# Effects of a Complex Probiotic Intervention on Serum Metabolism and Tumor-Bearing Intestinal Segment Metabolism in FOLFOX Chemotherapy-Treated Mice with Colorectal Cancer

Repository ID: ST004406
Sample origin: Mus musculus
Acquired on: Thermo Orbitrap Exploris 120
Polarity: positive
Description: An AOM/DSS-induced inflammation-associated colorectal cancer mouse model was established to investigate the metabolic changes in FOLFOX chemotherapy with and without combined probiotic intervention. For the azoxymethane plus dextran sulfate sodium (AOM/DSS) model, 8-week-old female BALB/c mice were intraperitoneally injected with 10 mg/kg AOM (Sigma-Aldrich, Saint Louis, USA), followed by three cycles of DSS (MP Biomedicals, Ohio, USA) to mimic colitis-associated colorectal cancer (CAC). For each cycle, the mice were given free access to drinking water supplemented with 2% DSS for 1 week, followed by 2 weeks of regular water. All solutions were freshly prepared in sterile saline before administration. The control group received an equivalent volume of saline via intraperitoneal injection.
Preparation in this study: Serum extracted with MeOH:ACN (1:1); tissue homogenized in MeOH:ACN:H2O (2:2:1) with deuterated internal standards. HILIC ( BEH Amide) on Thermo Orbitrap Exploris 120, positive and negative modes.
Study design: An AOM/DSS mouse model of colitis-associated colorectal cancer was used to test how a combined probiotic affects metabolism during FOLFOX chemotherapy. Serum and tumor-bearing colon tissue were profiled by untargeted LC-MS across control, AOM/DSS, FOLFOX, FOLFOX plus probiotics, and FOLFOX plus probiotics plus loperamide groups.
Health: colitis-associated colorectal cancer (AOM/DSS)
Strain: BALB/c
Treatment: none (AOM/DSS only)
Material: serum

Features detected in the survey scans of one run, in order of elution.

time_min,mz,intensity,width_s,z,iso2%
0.10,102.128,1.3e6,4,-,-
0.12,88.076,1.1e6,4,-,-
0.20,133.052,3.1e5,2,-,-
0.20,163.050,6.2e4,2,-,-
0.22,271.060,2.5e6,3,-,-
0.25,151.087,8.7e5,4,-,-
0.26,812.655,2.8e6,3,1,-
0.26,942.755,2.3e6,3,1,-
0.26,994.784,2.2e6,3,1,-
0.26,618.477,2.2e6,2,-,-
0.26,647.459,2.0e6,3,-,-
0.26,993.772,1.9e6,3,-,-
0.26,337.274,1.5e6,3,-,-
0.27,988.772,2.6e6,3,-,-
0.27,986.758,2.0e6,3,-,-
0.27,383.331,2.0e6,3,-,-
0.27,1014.789,1.8e6,3,-,-
0.27,367.336,1.6e6,3,-,-
0.27,339.289,1.5e6,3,-,-
0.27,846.754,1.2e6,3,-,-
0.27,381.352,7.4e5,3,-,-
0.27,848.770,7.1e5,3,-,-
0.27,335.022,6.2e5,5,-,-
0.29,326.254,2.5e6,3,-,-
0.30,846.540,2.1e6,3,-,-
0.30,370.280,1.6e6,3,-,-
0.30,442.337,1.4e6,3,-,-
0.31,724.526,2.8e6,2,-,-
0.31,84.284,2.7e6,2,-,-
0.31,750.539,2.5e6,3,1,-
0.31,791.626,2.2e6,3,-,-
0.31,754.573,1.9e6,3,-,-
0.31,856.582,1.9e6,3,-,-
0.31,87.625,1.6e6,3,-,-
0.31,87.736,9.6e5,3,-,-
0.31,721.595,8.8e5,3,-,-
0.31,728.558,6.0e5,3,-,-
0.32,799.543,1.8e6,5,1,-
0.32,850.568,7.9e5,4,-,-
0.33,251.185,2.8e6,5,-,-
0.33,785.654,2.3e6,3,-,-
0.33,799.670,2.2e6,3,1,-
0.33,729.591,1.9e6,3,1,-
0.33,689.559,1.2e6,3,-,-
0.33,757.622,9.5e5,3,-,-
0.33,583.280,8.8e5,3,-,-
0.33,273.167,8.6e5,3,-,-
0.33,90.410,8.5e5,3,-,-
0.33,140.118,6.1e5,3,-,-
0.33,140.002,6.0e5,3,-,-
0.33,186.149,5.6e5,3,-,-
0.33,218.211,5.6e5,3,-,-
0.33,317.194,4.9e5,3,-,-
0.33,90.055,4.6e5,7,-,-
0.33,727.576,4.6e5,3,-,-
0.33,90.521,4.4e5,3,-,-
0.33,226.159,4.0e5,13,-,-
0.33,802.673,3.7e5,3,-,-
0.33,851.636,3.6e5,3,-,-
0.33,235.108,2.3e5,5,-,-
0.35,701.559,2.6e6,3,1,-
0.35,295.211,1.8e6,5,1,-
0.35,259.151,1.5e6,4,-,-
0.35,835.664,9.7e5,3,1,-
0.35,78.175,9.6e5,3,-,-
0.35,725.560,7.8e5,3,-,-
0.35,900.800,6.4e5,3,-,-
0.35,741.529,6.3e5,7,-,-
0.35,435.395,4.8e5,4,-,-
0.35,876.797,4.4e5,3,-,-
0.35,97.076,3.7e5,12,-,-
0.35,772.526,3.4e5,3,-,-
0.36,87.055,2.3e5,9,-,-
0.36,778.231,2.3e5,3,-,-
0.36,95.086,2.2e5,4,-,-
0.36,109.101,2.0e5,3,-,-
0.37,172.133,1.4e6,5,-,-
0.37,347.222,5.9e5,6,-,-
0.37,193.143,5.1e5,4,-,-
0.37,702.214,4.7e5,5,-,-
0.37,181.026,4.1e5,3,-,-
0.37,704.213,3.0e5,3,-,-
0.37,629.196,2.8e5,3,-,-
0.37,777.233,2.6e5,3,-,-
0.37,148.060,2.2e5,11,-,-
0.37,104.071,2.1e5,3,-,-
0.37,851.252,1.7e5,3,-,-
0.38,184.060,2.8e6,3,-,-
0.38,346.168,2.8e6,3,-,-
0.38,106.065,1.3e6,3,-,-
0.38,316.144,1.2e6,3,-,-
0.38,356.264,1.2e6,6,-,-
0.38,99.092,9.3e5,12,-,-
0.38,122.081,6.4e5,13,-,-
0.38,132.102,4.2e5,13,-,-
0.38,293.129,4.0e5,3,-,-
0.38,314.129,3.7e5,4,-,-
0.38,526.431,3.6e5,12,-,-
0.38,99.055,3.5e5,11,-,-
0.38,298.086,3.5e5,3,-,-
